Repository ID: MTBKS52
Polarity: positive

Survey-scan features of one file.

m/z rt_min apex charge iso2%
525.917 0.70 1.0e2 - -
147.058 0.70 6.2e1 - -
640.894 0.71 5.7e2 - -
182.968 0.71 4.5e2 - -
638.892 0.71 4.4e2 - -
639.895 0.71 3.9e2 - -
641.888 0.71 3.7e2 - -
671.847 0.71 3.0e2 1 44
382.939 0.71 2.9e2 - -
670.851 0.71 2.8e2 - -
140.966 0.71 2.7e2 - -
384.937 0.71 2.3e2 - -
170.072 0.71 1.9e2 - -
410.933 0.71 1.5e2 - -
151.042 0.71 1.5e2 - -
114.993 0.71 1.4e2 - -
414.894 0.71 1.3e2 - -
202.981 0.71 1.3e2 - -
201.984 0.71 1.1e2 - -
700.814 0.71 1.0e2 1 -
610.895 0.71 7.8e1 - -
755.863 0.71 7.4e1 - -
441.887 0.71 6.9e1 - -
223.993 0.72 5.7e2 - -
129.043 0.72 4.6e2 - -
243.027 0.72 3.6e2 - -
200.979 0.72 3.3e2 - -
642.888 0.72 2.9e2 - -
213.924 0.72 2.5e2 - -
225.994 0.72 2.3e2 - -
225.000 0.72 2.1e2 - -
383.940 0.72 1.8e2 - -
128.025 0.72 1.6e2 - -
183.970 0.72 1.5e2 - -
415.895 0.72 1.2e2 - -
385.934 0.72 1.1e2 - -
526.915 0.72 1.1e2 - -
612.897 0.72 1.1e2 - -
412.936 0.72 8.4e1 - -
496.922 0.72 8.0e1 - -
